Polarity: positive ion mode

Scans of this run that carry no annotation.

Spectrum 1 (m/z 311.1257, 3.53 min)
mz  relative abundance
93.0692  0.14
105.0368  0.07
113.9633  0.08
142.9389  0.65
160.9487  0.05
197.0463  0.07
208.1812  0.12
275.2012  0.05
311.1290  1.00

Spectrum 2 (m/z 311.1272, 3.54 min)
mz  relative abundance
85.0989  0.11
96.0512  0.05
97.0629  0.12
123.0528  0.09
137.0568  0.06
142.9391  0.36
160.9433  0.11
177.0955  0.15
182.0938  0.08
197.1232  0.06
234.8866  0.06
235.1347  0.10
237.0820  0.08
253.1873  0.11
273.1590  0.09
277.2124  0.09
291.1911  0.13
311.1276  1.00

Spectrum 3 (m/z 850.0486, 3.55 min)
mz  relative abundance
173.9902  0.05
182.9630  0.05
242.9301  0.06
245.9333  0.17
246.9227  0.16
269.9280  0.05
300.9275  0.05
311.1251  0.07
312.0731  0.05
313.1328  0.08
317.9497  0.05
391.9397  0.07
555.2604  0.05
563.9725  0.09
655.9828  0.18
675.9799  0.17
676.9916  0.09
695.9821  0.10
807.9996  1.00
809.0029  0.10
810.0046  0.06
850.0555  0.05

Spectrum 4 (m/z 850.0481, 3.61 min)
mz  relative abundance
190.9522  0.10
225.9350  0.08
239.1215  0.07
241.1322  0.09
243.9375  0.11
248.9169  0.10
256.9772  0.09
264.9292  0.07
299.1420  0.36
311.1257  0.14
313.1244  0.08
333.1382  0.10
527.2703  0.08
563.9905  0.08
587.2816  0.26
588.2763  0.08
656.9796  0.08
675.9729  0.08
693.9902  0.10
695.9846  0.08
808.0024  1.00
809.0038  0.08

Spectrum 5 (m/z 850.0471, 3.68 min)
mz  relative abundance
209.1163  0.05
213.9148  0.05
237.1005  0.05
239.1197  0.05
243.9469  0.10
246.9315  0.06
269.9410  0.04
299.9147  0.06
311.1262  0.14
312.1301  0.09
313.1053  0.06
391.8893  0.04
563.9648  0.04
583.2493  0.17
585.2747  0.09
586.2777  0.09
655.9874  0.07
675.9751  0.09
774.5226  0.05
808.0010  1.00
808.9988  0.19
850.0369  0.07

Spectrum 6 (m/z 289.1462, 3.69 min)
mz  relative abundance
111.0716  0.21
120.9558  0.57
132.0553  0.30
151.0853  0.45
170.9987  0.25
184.9048  0.16
186.2257  0.31
189.1296  0.45
193.1186  0.24
198.2214  1.00
213.2189  0.18
224.2132  0.36
224.2456  0.45
236.2329  0.31
272.2602  0.84

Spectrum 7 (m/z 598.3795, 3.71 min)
mz  relative abundance
135.0114  0.06
147.0098  0.09
148.0089  0.06
164.0228  0.07
198.2227  0.24
224.2369  0.06
262.0068  0.06
290.2622  0.07
290.2817  0.05
302.2132  0.08
311.1234  0.09
320.2265  0.04
350.2357  0.41
351.2354  0.08
353.2402  0.05
430.1945  1.00
430.2472  0.09
431.1995  0.12
432.1825  0.09
518.4213  0.30
519.4235  0.14
598.3788  0.37

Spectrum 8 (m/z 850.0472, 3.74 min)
mz  relative abundance
144.1204  0.09
166.0954  0.08
217.9988  0.07
245.9300  0.09
246.9267  0.12
281.1951  0.08
290.2693  0.33
291.2753  0.07
312.1249  0.07
313.2534  0.09
320.9162  0.11
321.9293  0.08
349.1534  0.10
357.9496  0.07
471.2933  0.08
543.9656  0.07
584.0139  0.09
598.3804  0.08
675.9719  0.10
807.9978  1.00
809.0132  0.16
850.0421  0.12

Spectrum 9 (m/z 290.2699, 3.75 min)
mz  relative abundance
85.0674  0.10
86.1014  0.12
113.0897  0.08
120.9601  0.07
122.0844  0.13
124.0504  0.05
127.0781  0.13
156.0443  0.07
176.9640  0.06
186.2268  0.13
198.2273  0.14
246.1416  0.05
272.2624  0.16
273.2689  0.05
290.2711  1.00

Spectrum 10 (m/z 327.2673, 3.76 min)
mz  relative abundance
80.9685  0.04
85.0272  0.03
98.9825  0.12
102.0560  0.04
107.0748  0.03
111.1151  0.03
141.0572  0.03
174.9685  0.05
174.9979  0.04
176.9856  0.04
178.1309  0.03
212.2419  0.04
213.2483  0.03
251.0030  0.03
253.2637  0.03
269.2643  0.04
288.0518  0.03
289.1781  0.04
299.2693  0.47
300.2711  0.10
305.1738  0.03
327.2672  1.00

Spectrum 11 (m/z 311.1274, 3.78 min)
mz  relative abundance
83.0838  0.11
111.1160  0.12
117.0517  0.08
123.1157  0.09
125.0598  0.10
139.0265  0.12
142.9403  0.35
144.9500  0.12
150.0975  0.06
153.1306  0.11
155.1426  0.15
158.1019  0.09
174.1694  0.11
198.1189  0.08
214.0579  0.09
219.1405  0.05
237.1064  0.07
243.1990  0.11
277.2300  0.11
291.1927  0.09
306.9154  0.12
311.1284  1.00

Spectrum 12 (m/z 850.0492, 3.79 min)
mz  relative abundance
227.9275  0.09
245.9348  0.23
247.9301  0.07
258.9611  0.08
276.9762  0.07
312.1363  0.08
313.1224  0.11
344.1312  0.08
345.1163  0.08
352.2513  0.07
357.1385  0.10
422.2193  0.07
432.2147  0.11
479.1596  0.10
524.9644  0.07
543.9627  0.08
583.2612  0.26
675.9735  0.12
676.0449  0.07
676.9777  0.09
807.9998  1.00
809.0085  0.21

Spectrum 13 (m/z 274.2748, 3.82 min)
mz  relative abundance
88.0773  0.07
95.0862  0.10
106.0856  0.11
165.0732  0.06
215.1272  0.10
256.2715  0.08
257.2611  0.09
259.1524  0.04
274.2769  1.00

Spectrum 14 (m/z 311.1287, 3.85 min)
mz  relative abundance
81.0565  0.04
100.0464  0.03
105.0330  0.03
109.1045  0.04
119.0847  0.09
123.0773  0.04
142.9389  0.15
142.9617  0.04
149.0695  0.05
169.0886  0.04
185.1231  0.03
201.1311  0.04
256.0864  0.03
257.1075  0.03
257.1572  0.04
263.2408  0.04
267.0916  0.03
268.0969  0.06
268.9880  0.03
275.1532  0.04
277.2145  0.07
311.1269  1.00

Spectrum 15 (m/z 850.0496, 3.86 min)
mz  relative abundance
98.1044  0.05
134.0228  0.05
171.9959  0.05
209.7607  0.05
210.1897  0.05
233.9800  0.05
245.9376  0.12
246.9254  0.06
247.0026  0.05
264.9372  0.04
267.9110  0.05
299.1021  0.05
311.1304  0.08
313.1215  0.05
359.9464  0.07
386.9770  0.05
543.9617  0.12
563.9783  0.07
675.9756  0.18
808.0042  1.00
808.9995  0.21
850.0443  0.06

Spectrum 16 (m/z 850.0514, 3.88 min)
mz  relative abundance
131.9551  0.08
164.9575  0.07
212.9150  0.08
227.9286  0.09
244.9157  0.08
245.9380  0.16
248.9175  0.14
268.9232  0.06
299.9287  0.12
312.1280  0.09
313.1372  0.11
391.9651  0.09
431.9448  0.18
563.9738  0.06
564.9644  0.09
649.7773  0.07
655.9756  0.09
675.9852  0.23
676.9816  0.07
807.9991  1.00
808.1030  0.06
809.0021  0.18

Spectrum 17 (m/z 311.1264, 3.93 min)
mz  relative abundance
107.0852  0.06
112.0833  0.07
113.0849  0.05
137.0558  0.05
142.9375  0.38
143.9412  0.09
146.0790  0.04
151.1127  0.06
182.0453  0.07
193.0815  0.04
239.1263  0.05
239.1807  0.05
251.0564  0.06
251.1753  0.11
253.1792  0.06
274.0895  0.05
277.2123  0.06
291.2087  0.04
293.1759  0.05
295.1781  0.05
311.1269  1.00

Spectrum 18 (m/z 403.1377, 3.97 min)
mz  relative abundance
113.9633  0.45
131.9746  0.32
211.9326  1.00
212.9784  0.10
227.9495  0.10
229.9429  0.66
232.9641  0.20
241.1153  0.17
259.1384  0.34
277.1437  0.25
277.1767  0.16
280.2459  0.13
300.1624  0.43
307.1461  0.10
339.0872  0.10
341.1356  0.33
359.1611  0.13
375.1104  0.38
376.1338  0.17
382.1497  0.11
383.1381  0.10
398.1293  0.11

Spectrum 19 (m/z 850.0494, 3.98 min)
mz  relative abundance
161.0291  0.05
167.9846  0.06
190.9517  0.05
236.9589  0.08
241.9476  0.05
245.9602  0.08
250.9131  0.05
311.1170  0.06
319.9231  0.05
323.1190  0.06
351.0223  0.06
359.9489  0.05
367.9998  0.06
543.9729  0.05
563.9487  0.08
655.9760  0.11
675.9793  0.12
808.0028  1.00
808.1267  0.05
808.2735  0.08
809.0119  0.29
850.0590  0.12

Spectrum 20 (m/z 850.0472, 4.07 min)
mz  relative abundance
113.0592  0.04
182.9749  0.05
212.9125  0.08
228.9117  0.04
232.9294  0.04
236.9575  0.04
245.9403  0.08
289.1503  0.04
311.1263  0.10
317.2545  0.04
319.8950  0.05
320.9287  0.04
328.9759  0.06
339.9322  0.06
390.9781  0.05
500.9984  0.04
543.9561  0.06
589.2941  0.06
675.9926  0.11
808.0001  1.00
809.0065  0.26
850.0519  0.10

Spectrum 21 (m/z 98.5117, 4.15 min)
mz  relative abundance
77.9995  0.18
87.0039  1.00
88.0229  0.49
96.0113  0.16

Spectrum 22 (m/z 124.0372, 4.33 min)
mz  relative abundance
100.9940  0.09
124.0373  1.00

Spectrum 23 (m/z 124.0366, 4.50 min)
mz  relative abundance
82.0632  0.16
84.9601  0.10
99.9446  0.09
112.0377  0.09
113.0457  0.11
124.0368  1.00

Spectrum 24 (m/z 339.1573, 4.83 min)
mz  relative abundance
95.0806  0.07
129.0953  0.06
137.0562  0.05
142.9413  0.20
160.9488  0.07
189.0704  0.06
201.1628  0.06
253.2482  0.04
297.2400  0.07
318.9876  0.04
337.1033  0.08
337.2423  0.07
339.1581  1.00

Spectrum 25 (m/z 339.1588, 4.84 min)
mz  relative abundance
99.1147  0.06
142.9377  0.57
190.0278  0.07
193.0829  0.06
200.8391  0.04
237.1453  0.06
248.2351  0.03
259.9976  0.06
269.1307  0.02
273.1826  0.04
279.2070  0.05
303.1531  0.02
319.1184  0.03
337.1002  0.11
337.2263  0.03
339.1602  1.00

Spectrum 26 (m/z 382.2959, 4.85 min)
mz  relative abundance
79.0548  0.04
81.0669  0.06
86.0600  0.10
86.0744  0.06
93.0706  0.04
104.0694  0.59
105.0718  0.04
106.0740  0.04
119.0855  0.04
122.0816  1.00
142.9404  0.03
181.0862  0.03
237.0651  0.03
243.2076  0.05
268.1833  0.03
331.1890  0.04
339.1624  0.10
340.1646  0.05
364.2866  0.85
365.2589  0.04
365.2912  0.24
382.2979  0.83

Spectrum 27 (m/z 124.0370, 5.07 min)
mz  relative abundance
90.9453  0.16
110.0858  0.12
124.0378  1.00

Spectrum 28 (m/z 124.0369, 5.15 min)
mz  relative abundance
81.0686  0.10
84.9586  0.07
111.0078  0.09
113.9637  0.05
118.0392  0.09
124.0378  1.00

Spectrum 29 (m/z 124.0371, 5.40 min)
mz  relative abundance
99.9479  0.08
105.0523  0.04
124.0368  1.00

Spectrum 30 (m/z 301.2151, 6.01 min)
mz  relative abundance
123.1179  0.10
209.1894  0.12
301.2160  1.00
